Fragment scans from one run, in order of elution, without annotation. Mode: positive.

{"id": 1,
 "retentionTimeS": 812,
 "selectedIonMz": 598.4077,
 "mz": [184.0737,298.2735,299.2782,301.1404,302.1448,320.2554,321.2584],
 "intensity": [5,13,12,100,15,59,8]}

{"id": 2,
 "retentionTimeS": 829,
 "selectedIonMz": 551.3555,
 "mz": [86.0955,116.0700,551.3555],
 "intensity": [5,13,100]}

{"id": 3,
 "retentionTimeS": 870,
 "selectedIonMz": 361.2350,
 "mz": [343.2245,361.2345],
 "intensity": [3,100]}

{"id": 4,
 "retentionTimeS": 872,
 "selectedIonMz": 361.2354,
 "mz": [120.0819,343.2251,361.2345],
 "intensity": [2,3,100]}

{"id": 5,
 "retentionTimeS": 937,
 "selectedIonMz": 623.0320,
 "mz": [269.9363,289.9424,290.9265,331.9533,351.9595,393.9691,413.9773,415.9720,455.9874,475.9937,477.9900,540.0064,558.0166,623.0317],
 "intensity": [13,19,10,29,18,41,28,23,30,36,47,85,31,100]}

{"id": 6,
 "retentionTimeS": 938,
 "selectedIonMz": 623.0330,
 "mz": [269.9369,289.9427,331.9538,351.9609,393.9703,413.9761,415.9717,455.9877,475.9933,477.9888,540.0049,541.0096,558.0165,623.0312],
 "intensity": [14,16,26,20,43,31,21,31,30,48,82,11,34,100]}

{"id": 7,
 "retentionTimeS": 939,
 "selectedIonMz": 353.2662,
 "mz": [95.0850,249.1464,294.2790,335.2908,353.2658],
 "intensity": [5,6,21,6,100]}

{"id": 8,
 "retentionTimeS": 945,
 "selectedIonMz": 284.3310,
 "mz": [83.0849,207.0919,222.1152,223.1210,241.1220,242.1280,252.1253,282.2784,284.3307],
 "intensity": [3,5,5,4,6,4,13,14,100]}

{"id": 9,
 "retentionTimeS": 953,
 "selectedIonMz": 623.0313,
 "mz": [125.9907,289.9432,331.9538,351.9609,393.9712,413.9758,415.9723,455.9875,457.9825,475.9939,477.9879,540.0066,558.0176,623.0311],
 "intensity": [13,21,28,20,46,29,23,32,12,27,46,78,32,100]}

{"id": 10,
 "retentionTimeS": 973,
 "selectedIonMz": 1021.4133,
 "mz": [69.0324,155.0695,1018.9419,1019.4410,1021.4178],
 "intensity": [4,13,16,18,100]}

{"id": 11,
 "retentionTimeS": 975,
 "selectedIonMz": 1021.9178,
 "mz": [155.0701,1018.9355,1019.4380,1019.9442,1021.9185],
 "intensity": [12,9,12,7,100]}

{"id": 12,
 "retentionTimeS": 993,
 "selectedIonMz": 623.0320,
 "mz": [289.9417,310.3096,311.3126,331.9533,351.9598,393.9708,413.9771,415.9715,455.9867,475.9930,477.9891,540.0062,558.0159,623.0304],
 "intensity": [17,77,62,34,20,41,26,20,37,34,44,100,36,99]}

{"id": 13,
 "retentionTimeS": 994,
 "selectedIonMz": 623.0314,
 "mz": [289.9424,310.3105,311.3136,331.9532,351.9601,393.9705,413.9769,415.9722,455.9877,475.9926,477.9902,540.0051,558.0156,623.0317],
 "intensity": [19,60,64,24,18,44,22,21,24,35,40,76,30,100]}

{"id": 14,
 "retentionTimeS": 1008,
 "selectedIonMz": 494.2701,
 "mz": [185.9976,187.0013,331.2596,332.2641,494.2689],
 "intensity": [100,9,25,5,11]}

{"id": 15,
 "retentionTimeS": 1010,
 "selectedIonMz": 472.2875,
 "mz": [81.0696,95.0853,146.0601,164.0160,165.0189,216.1380,277.2522,307.2639,309.2791,440.2614,472.2871],
 "intensity": [4,4,9,100,8,24,7,4,7,9,12]}

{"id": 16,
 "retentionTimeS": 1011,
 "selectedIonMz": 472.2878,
 "mz": [95.0849,146.0595,164.0158,165.0182,216.1377,277.2523,307.2620,309.2775,440.2614,472.2867],
 "intensity": [5,11,100,7,22,5,5,6,10,12]}

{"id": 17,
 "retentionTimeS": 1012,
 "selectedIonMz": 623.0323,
 "mz": [269.9366,289.9421,290.9268,331.9532,351.9602,393.9704,413.9764,415.9722,455.9875,475.9937,477.9887,540.0059,558.0168,623.0309],
 "intensity": [13,15,13,28,19,46,25,24,34,32,45,84,32,100]}

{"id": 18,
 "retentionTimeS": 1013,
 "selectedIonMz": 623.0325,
 "mz": [269.9368,289.9425,291.9376,331.9536,351.9591,393.9706,413.9766,415.9725,455.9876,475.9938,477.9879,540.0062,558.0161,623.0313],
 "intensity": [13,15,12,24,17,41,24,21,28,31,41,76,28,100]}

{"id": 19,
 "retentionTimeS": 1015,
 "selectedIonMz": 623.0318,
 "mz": [289.9429,291.9379,331.9540,351.9602,353.9564,393.9700,413.9770,415.9723,455.9885,475.9943,477.9897,540.0056,558.0167,623.0312],
 "intensity": [17,11,24,16,10,45,25,21,24,29,39,71,26,100]}

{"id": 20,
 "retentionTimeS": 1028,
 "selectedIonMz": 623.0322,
 "mz": [269.9364,289.9435,290.9272,331.9542,351.9602,393.9701,413.9771,415.9722,455.9877,475.9952,477.9888,540.0065,558.0170,623.0316],
 "intensity": [12,18,11,28,17,41,24,22,27,32,47,77,28,100]}

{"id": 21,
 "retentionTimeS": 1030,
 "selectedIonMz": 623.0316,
 "mz": [125.9914,289.9417,331.9532,351.9603,353.9555,393.9703,413.9782,415.9737,455.9881,475.9936,477.9897,540.0059,558.0178,623.0312],
 "intensity": [12,18,28,17,9,35,26,18,24,31,43,73,26,100]}

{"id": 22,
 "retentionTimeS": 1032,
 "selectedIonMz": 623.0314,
 "mz": [125.9911,289.9431,331.9537,351.9601,353.9556,393.9714,413.9778,415.9729,455.9882,475.9954,477.9893,540.0059,558.0167,623.0314],
 "intensity": [12,19,29,20,12,41,26,22,32,27,37,74,32,100]}

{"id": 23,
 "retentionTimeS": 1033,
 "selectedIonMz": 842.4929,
 "mz": [155.0100,237.2204,311.2579,312.2612,434.2672,842.4941],
 "intensity": [10,6,100,19,5,44]}

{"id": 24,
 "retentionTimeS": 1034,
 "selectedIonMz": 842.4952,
 "mz": [155.0100,237.2217,311.2577,312.2617,434.2651,842.4919],
 "intensity": [17,5,100,19,6,48]}

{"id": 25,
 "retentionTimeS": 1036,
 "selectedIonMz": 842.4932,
 "mz": [155.0100,237.2205,311.2578,312.2611,434.2657,683.4627,842.4919],
 "intensity": [16,7,100,20,5,5,41]}

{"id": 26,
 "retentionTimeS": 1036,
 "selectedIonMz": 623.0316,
 "mz": [125.9916,269.9366,289.9435,331.9534,351.9595,393.9704,413.9761,415.9727,455.9868,475.9945,477.9889,540.0056,558.0173,623.0308],
 "intensity": [12,13,23,27,19,45,29,24,32,36,47,84,31,100]}

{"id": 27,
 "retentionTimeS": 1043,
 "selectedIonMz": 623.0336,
 "mz": [125.9914,289.9423,291.9394,331.9536,351.9591,393.9698,413.9762,415.9707,455.9865,475.9937,477.9896,540.0056,558.0164,623.0312],
 "intensity": [14,18,13,31,19,51,22,23,28,35,44,79,33,100]}

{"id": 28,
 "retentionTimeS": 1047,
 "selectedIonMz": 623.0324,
 "mz": [269.9368,289.9422,331.9537,351.9615,393.9701,413.9755,415.9716,455.9868,475.9924,477.9879,540.0066,541.0098,558.0175,623.0312],
 "intensity": [13,18,33,19,45,28,24,29,32,39,73,12,28,100]}

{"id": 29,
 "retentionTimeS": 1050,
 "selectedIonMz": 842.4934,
 "mz": [155.0095,237.2205,280.2639,311.2578,312.2610,434.2645,683.4574,842.4935],
 "intensity": [15,9,4,100,20,7,5,56]}

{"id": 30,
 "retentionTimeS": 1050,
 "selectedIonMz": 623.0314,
 "mz": [125.9907,269.9370,289.9423,331.9523,351.9590,393.9693,413.9767,415.9728,455.9881,475.9944,477.9885,540.0070,558.0167,623.0321],
 "intensity": [14,18,16,22,23,57,29,29,30,27,50,77,30,100]}

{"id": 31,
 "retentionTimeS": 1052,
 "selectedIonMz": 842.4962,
 "mz": [155.0093,219.2094,237.2223,280.2636,311.2581,312.2615,434.2638,842.4948],
 "intensity": [13,5,7,5,100,25,6,52]}

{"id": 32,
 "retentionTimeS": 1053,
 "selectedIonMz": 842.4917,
 "mz": [142.0254,155.0095,237.2214,311.2578,312.2604,392.2790,434.2663,842.4938],
 "intensity": [4,20,8,100,18,6,6,49]}

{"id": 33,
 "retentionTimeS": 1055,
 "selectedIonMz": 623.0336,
 "mz": [269.9377,289.9425,290.9256,331.9534,351.9583,393.9710,413.9769,415.9712,455.9865,475.9933,477.9891,540.0052,558.0158,623.0317],
 "intensity": [9,12,10,18,17,33,23,23,21,24,41,65,24,100]}

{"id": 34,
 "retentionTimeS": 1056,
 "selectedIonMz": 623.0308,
 "mz": [125.9922,269.9359,289.9415,331.9531,351.9596,393.9705,413.9775,415.9735,455.9883,475.9944,477.9888,540.0053,558.0164,623.0314],
 "intensity": [12,11,19,27,19,40,24,19,26,25,40,72,31,100]}

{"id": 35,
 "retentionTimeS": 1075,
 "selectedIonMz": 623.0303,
 "mz": [269.9368,289.9432,331.9532,351.9592,353.9553,393.9701,413.9777,415.9720,455.9872,475.9938,477.9886,540.0059,558.0170,623.0314],
 "intensity": [12,16,27,17,11,43,27,24,32,33,52,92,31,100]}

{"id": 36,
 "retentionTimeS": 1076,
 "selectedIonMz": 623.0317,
 "mz": [269.9376,289.9422,290.9268,331.9531,351.9599,393.9703,413.9764,415.9730,455.9875,475.9937,477.9894,540.0062,558.0170,623.0321],
 "intensity": [11,15,13,26,21,43,25,18,32,32,50,83,33,100]}

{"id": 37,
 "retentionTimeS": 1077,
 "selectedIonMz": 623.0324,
 "mz": [269.9360,289.9427,290.9269,331.9536,351.9598,393.9702,413.9767,415.9730,455.9870,475.9938,477.9893,540.0060,558.0173,623.0321],
 "intensity": [13,18,13,31,23,52,33,29,33,42,51,100,34,83]}

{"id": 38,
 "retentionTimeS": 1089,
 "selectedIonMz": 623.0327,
 "mz": [269.9368,289.9424,331.9530,351.9599,393.9702,413.9773,415.9727,455.9866,457.9839,475.9936,477.9893,540.0062,558.0166,623.0315],
 "intensity": [12,18,24,15,41,26,20,29,10,32,47,73,31,100]}

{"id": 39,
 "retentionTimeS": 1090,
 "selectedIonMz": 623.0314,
 "mz": [269.9365,289.9429,291.9389,331.9543,351.9597,393.9704,413.9767,415.9722,455.9871,475.9936,477.9902,540.0057,558.0160,623.0315],
 "intensity": [11,15,9,24,16,41,24,18,29,31,42,74,28,100]}

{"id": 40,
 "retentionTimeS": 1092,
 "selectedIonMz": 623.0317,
 "mz": [289.9430,290.9283,331.9534,351.9597,353.9554,393.9702,413.9766,415.9730,455.9881,475.9931,477.9898,540.0066,558.0159,623.0316],
 "intensity": [17,10,23,19,10,40,24,20,27,28,41,72,27,100]}

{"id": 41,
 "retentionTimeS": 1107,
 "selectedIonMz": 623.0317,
 "mz": [125.9911,269.9362,289.9425,331.9532,351.9599,393.9703,413.9777,415.9731,455.9866,475.9944,477.9893,540.0065,558.0176,623.0327],
 "intensity": [14,12,19,28,20,45,26,23,29,35,49,82,31,100]}

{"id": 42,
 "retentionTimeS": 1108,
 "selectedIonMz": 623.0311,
 "mz": [269.9377,289.9418,331.9538,351.9608,393.9707,413.9777,415.9721,455.9872,475.9939,477.9906,540.0061,541.0090,558.0171,623.0314],
 "intensity": [11,17,25,18,42,22,23,29,28,43,78,12,29,100]}

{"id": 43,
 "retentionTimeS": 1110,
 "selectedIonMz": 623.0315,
 "mz": [125.9910,289.9430,290.9273,331.9532,351.9618,393.9704,413.9759,415.9718,455.9867,475.9931,477.9890,540.0061,558.0175,623.0323],
 "intensity": [13,20,15,23,19,43,27,23,30,37,50,75,34,100]}

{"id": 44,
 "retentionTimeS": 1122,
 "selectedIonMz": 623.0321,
 "mz": [269.9373,289.9431,291.9383,331.9537,351.9596,393.9701,413.9760,415.9730,455.9866,475.9937,477.9892,540.0065,558.0179,623.0319],
 "intensity": [15,17,12,27,19,47,26,24,31,36,47,87,31,100]}

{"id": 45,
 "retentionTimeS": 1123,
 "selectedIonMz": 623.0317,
 "mz": [269.9355,289.9426,290.9263,331.9533,351.9600,393.9702,413.9763,415.9711,455.9868,475.9942,477.9888,540.0054,558.0178,623.0311],
 "intensity": [11,18,12,28,21,41,27,25,34,37,47,90,31,100]}

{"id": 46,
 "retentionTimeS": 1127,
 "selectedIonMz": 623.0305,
 "mz": [269.9379,289.9417,291.9380,331.9528,351.9594,393.9703,413.9767,415.9733,455.9861,475.9934,477.9879,540.0059,558.0168,623.0316],
 "intensity": [11,12,12,19,17,35,25,19,28,26,39,80,32,100]}

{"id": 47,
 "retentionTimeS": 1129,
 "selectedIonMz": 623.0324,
 "mz": [125.9909,269.9373,289.9427,331.9538,351.9603,393.9704,413.9774,415.9734,455.9868,475.9937,477.9899,540.0062,558.0183,623.0319],
 "intensity": [11,14,18,26,18,36,26,22,28,32,46,77,30,100]}

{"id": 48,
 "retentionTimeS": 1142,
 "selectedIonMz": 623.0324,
 "mz": [269.9353,289.9423,331.9540,351.9589,393.9713,413.9772,415.9738,455.9873,475.9940,477.9886,481.4240,540.0063,558.0191,623.0317],
 "intensity": [12,16,28,13,44,19,19,30,26,36,38,72,28,100]}

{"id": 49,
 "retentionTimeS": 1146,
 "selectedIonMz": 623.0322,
 "mz": [289.9427,290.9265,331.9523,351.9601,393.9708,413.9759,415.9720,455.9872,475.9944,477.9890,481.4250,540.0067,558.0165,623.0322],
 "intensity": [18,12,26,20,48,29,23,34,34,51,14,92,36,100]}

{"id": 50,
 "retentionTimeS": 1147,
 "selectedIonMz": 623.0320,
 "mz": [269.9360,289.9428,331.9534,351.9603,393.9705,413.9765,415.9717,455.9867,475.9925,477.9892,481.4257,540.0058,558.0172,623.0320],
 "intensity": [13,18,28,18,41,26,22,32,34,43,14,81,32,100]}

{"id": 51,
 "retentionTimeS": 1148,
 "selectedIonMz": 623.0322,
 "mz": [269.9368,289.9422,290.9263,331.9539,351.9592,393.9705,413.9761,415.9728,455.9882,475.9940,477.9902,540.0067,558.0177,623.0311],
 "intensity": [14,14,12,27,19,43,26,20,29,31,43,77,30,100]}

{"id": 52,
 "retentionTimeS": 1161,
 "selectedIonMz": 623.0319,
 "mz": [269.9368,289.9433,291.9395,331.9532,351.9599,393.9703,413.9771,415.9719,455.9875,475.9943,477.9893,540.0059,558.0166,623.0319],
 "intensity": [11,16,11,26,19,45,27,21,32,36,48,90,31,100]}

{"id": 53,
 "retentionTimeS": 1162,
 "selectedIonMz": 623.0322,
 "mz": [269.9370,289.9428,291.9381,331.9529,351.9604,393.9700,413.9759,415.9720,455.9875,475.9937,477.9890,540.0063,558.0159,623.0318],
 "intensity": [13,16,11,25,18,43,24,20,28,35,44,90,36,100]}

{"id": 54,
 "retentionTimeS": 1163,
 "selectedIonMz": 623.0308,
 "mz": [269.9363,289.9427,291.9381,331.9534,351.9609,393.9701,413.9774,415.9725,455.9873,475.9934,477.9889,540.0059,558.0159,623.0314],
 "intensity": [10,16,10,23,15,33,22,18,26,28,41,72,27,100]}

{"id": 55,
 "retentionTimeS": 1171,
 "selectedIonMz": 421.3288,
 "mz": [85.1013,127.1479,149.0235,158.1527,186.1839,421.3282],
 "intensity": [5,10,16,10,12,100]}

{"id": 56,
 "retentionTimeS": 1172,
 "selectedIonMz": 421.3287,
 "mz": [71.0854,85.1006,127.1475,149.0232,158.1531,172.1684,186.1849,421.3287],
 "intensity": [8,9,6,19,6,5,11,100]}

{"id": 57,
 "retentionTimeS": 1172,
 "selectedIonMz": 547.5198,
 "mz": [210.1849,211.1876,227.2115,547.5197],
 "intensity": [100,12,15,29]}

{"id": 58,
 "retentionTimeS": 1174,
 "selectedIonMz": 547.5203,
 "mz": [95.0855,210.1848,211.1882,227.2115,547.5182],
 "intensity": [5,100,15,20,27]}

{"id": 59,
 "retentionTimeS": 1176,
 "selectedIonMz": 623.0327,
 "mz": [289.9429,290.9285,331.9536,351.9603,353.9558,393.9704,413.9771,415.9736,455.9895,475.9948,477.9902,540.0068,558.0167,623.0318],
 "intensity": [17,11,29,16,13,43,28,22,29,36,46,80,32,100]}

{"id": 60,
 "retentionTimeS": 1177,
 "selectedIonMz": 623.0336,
 "mz": [269.9365,289.9433,331.9541,351.9598,393.9707,413.9775,415.9728,455.9871,457.9847,475.9936,477.9902,540.0063,558.0164,623.0318],
 "intensity": [11,14,25,17,39,27,21,27,10,32,42,80,30,100]}

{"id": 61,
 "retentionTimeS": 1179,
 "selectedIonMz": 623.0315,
 "mz": [269.9372,289.9429,331.9532,351.9604,393.9698,413.9764,415.9714,455.9876,475.9937,477.9889,540.0060,541.0087,558.0170,623.0318],
 "intensity": [13,21,34,24,50,31,25,35,39,58,100,12,34,99]}

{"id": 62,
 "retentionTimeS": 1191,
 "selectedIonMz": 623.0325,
 "mz": [289.9420,290.9286,331.9535,351.9591,393.9704,413.9761,415.9722,455.9877,475.9941,477.9896,540.0060,541.0083,558.0168,623.0320],
 "intensity": [14,12,25,18,44,26,22,26,37,43,82,11,31,100]}

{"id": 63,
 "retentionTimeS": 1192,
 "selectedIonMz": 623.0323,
 "mz": [125.9913,269.9359,289.9432,331.9536,351.9594,393.9704,413.9768,415.9734,455.9879,475.9931,477.9885,540.0062,558.0165,623.0313],
 "intensity": [12,13,18,29,20,43,27,20,34,34,46,80,31,100]}

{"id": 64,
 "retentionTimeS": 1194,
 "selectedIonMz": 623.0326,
 "mz": [269.9367,289.9436,311.2946,331.9539,351.9600,393.9706,413.9774,415.9718,455.9875,475.9932,477.9894,540.0060,558.0167,623.0317],
 "intensity": [13,18,17,28,20,43,27,21,34,34,47,87,35,100]}

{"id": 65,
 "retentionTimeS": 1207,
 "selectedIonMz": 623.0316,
 "mz": [125.9908,269.9360,289.9440,331.9539,351.9599,393.9707,413.9770,415.9767,455.9868,475.9925,477.9876,540.0059,558.0167,623.0306],
 "intensity": [12,12,12,17,17,44,24,17,22,26,43,76,29,100]}

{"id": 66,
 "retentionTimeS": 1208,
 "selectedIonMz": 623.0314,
 "mz": [125.9908,289.9436,331.9540,351.9609,393.9705,413.9769,415.9708,455.9872,457.9835,475.9952,477.9881,540.0054,558.0157,623.0319],
 "intensity": [11,18,25,16,35,20,22,27,11,27,46,75,27,100]}

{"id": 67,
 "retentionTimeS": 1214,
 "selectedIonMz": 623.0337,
 "mz": [125.9923,269.9368,289.9422,331.9534,351.9605,393.9693,413.9797,415.9727,455.9869,475.9937,477.9897,540.0057,558.0164,623.0311],
 "intensity": [13,12,13,21,16,40,25,17,33,29,42,70,24,100]}

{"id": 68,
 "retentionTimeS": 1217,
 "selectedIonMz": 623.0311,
 "mz": [125.9912,269.9357,289.9424,331.9538,351.9601,393.9712,413.9778,415.9724,455.9873,475.9938,477.9887,540.0065,558.0173,623.0315],
 "intensity": [11,14,17,29,20,46,31,21,29,30,46,77,28,100]}

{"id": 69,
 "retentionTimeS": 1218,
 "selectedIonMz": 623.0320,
 "mz": [269.9386,289.9433,290.9277,331.9543,351.9604,393.9714,413.9769,415.9728,455.9875,475.9944,477.9910,540.0074,558.0179,623.0321],
 "intensity": [13,17,11,27,16,39,25,20,28,31,46,79,25,100]}

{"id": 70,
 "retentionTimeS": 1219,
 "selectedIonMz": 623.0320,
 "mz": [289.9426,290.9279,331.9538,351.9612,353.9561,393.9702,413.9768,415.9737,455.9868,475.9937,477.9882,540.0065,558.0173,623.0323],
 "intensity": [15,10,19,16,11,39,21,19,25,25,42,65,27,100]}

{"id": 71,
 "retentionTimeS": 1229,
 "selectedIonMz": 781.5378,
 "mz": [148.0029,781.5367],
 "intensity": [4,100]}

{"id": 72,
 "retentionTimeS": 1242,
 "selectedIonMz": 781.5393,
 "mz": [115.0856,148.0040,197.0802,373.2852,391.2982,655.5372,779.5179,781.5378],
 "intensity": [3,5,2,3,4,6,4,100]}

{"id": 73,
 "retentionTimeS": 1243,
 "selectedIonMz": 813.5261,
 "mz": [123.0420,183.0988,611.4059,612.4101,755.4840,813.5272],
 "intensity": [5,12,21,6,10,100]}

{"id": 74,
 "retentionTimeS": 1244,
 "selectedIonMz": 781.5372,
 "mz": [115.0861,137.0676,148.0035,391.2943,417.3072,655.5389,779.5224,781.5373],
 "intensity": [4,2,6,4,3,8,6,100]}

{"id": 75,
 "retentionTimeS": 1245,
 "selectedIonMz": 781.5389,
 "mz": [115.0861,148.0039,391.2964,417.3108,655.5386,779.5211,781.5373],
 "intensity": [7,8,4,4,6,12,100]}

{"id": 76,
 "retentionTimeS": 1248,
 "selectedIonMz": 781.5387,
 "mz": [115.0859,148.0043,198.0849,391.2935,399.3001,655.5388,779.5236,781.5375],
 "intensity": [6,7,2,4,3,6,32,100]}

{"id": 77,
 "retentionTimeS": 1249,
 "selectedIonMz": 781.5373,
 "mz": [115.0863,148.0032,197.0802,373.2813,391.2939,399.2968,417.3096,655.5379,779.5203,781.5372],
 "intensity": [8,9,3,3,5,3,6,7,55,100]}

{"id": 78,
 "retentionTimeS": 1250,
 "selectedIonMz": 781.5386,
 "mz": [115.0856,148.0036,391.2931,399.2954,655.5376,656.5389,779.5199,781.5352],
 "intensity": [11,10,5,5,8,5,100,95]}

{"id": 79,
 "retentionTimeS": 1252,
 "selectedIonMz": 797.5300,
 "mz": [115.0849,197.0813,795.5113,797.5307],
 "intensity": [5,7,33,100]}

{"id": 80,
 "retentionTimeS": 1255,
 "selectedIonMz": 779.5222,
 "mz": [115.0859,148.0032,197.0809,198.0844,399.2972,417.3110,655.5395,776.5455,779.5211],
 "intensity": [7,5,7,2,2,3,4,2,100]}

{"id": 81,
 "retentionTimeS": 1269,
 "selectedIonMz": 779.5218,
 "mz": [101.0700,115.0860,148.0036,197.0811,417.3093,655.5397,779.5212],
 "intensity": [4,11,5,8,6,6,100]}

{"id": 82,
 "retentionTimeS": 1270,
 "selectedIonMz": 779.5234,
 "mz": [95.0861,101.0705,115.0859,148.0031,197.0804,655.5369,777.5047,779.5211],
 "intensity": [4,4,14,9,11,6,7,100]}

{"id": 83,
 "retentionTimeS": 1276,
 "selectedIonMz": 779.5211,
 "mz": [101.0697,115.0865,148.0038,197.0818,655.5351,777.5053,779.5173],
 "intensity": [5,17,11,14,9,99,100]}

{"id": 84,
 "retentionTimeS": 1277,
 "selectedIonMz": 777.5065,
 "mz": [81.0692,101.0707,115.0862,197.0806,777.5062],
 "intensity": [4,13,8,24,100]}

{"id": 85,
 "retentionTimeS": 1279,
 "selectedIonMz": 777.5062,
 "mz": [101.0707,109.1007,115.0863,197.0803,777.5050],
 "intensity": [13,5,10,33,100]}

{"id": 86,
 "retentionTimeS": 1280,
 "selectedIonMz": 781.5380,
 "mz": [115.0859,148.0031,655.5347,778.5073,779.5197,781.5363],
 "intensity": [24,9,5,15,100,98]}

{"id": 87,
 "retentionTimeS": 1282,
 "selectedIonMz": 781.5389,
 "mz": [115.0863,148.0044,655.5355,778.5080,779.5211,781.5371],
 "intensity": [18,5,7,12,100,88]}

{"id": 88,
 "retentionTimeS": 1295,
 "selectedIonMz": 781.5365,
 "mz": [115.0862,505.2926,778.5105,779.5188,781.5359],
 "intensity": [9,5,5,27,100]}

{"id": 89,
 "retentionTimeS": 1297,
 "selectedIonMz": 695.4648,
 "mz": [70.0640,115.0860,257.0770,695.4627],
 "intensity": [2,19,3,100]}

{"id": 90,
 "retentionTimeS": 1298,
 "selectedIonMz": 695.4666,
 "mz": [70.0648,115.0860,695.4635],
 "intensity": [3,17,100]}

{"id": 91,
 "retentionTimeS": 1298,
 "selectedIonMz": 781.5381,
 "mz": [115.0859,197.0798,779.5201,781.5360],
 "intensity": [8,3,19,100]}

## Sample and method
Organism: Vibrio coralliilyticus
MS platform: impact II
Extract: dried (lyophilized) material
Material: bacterial culture from coral isolate
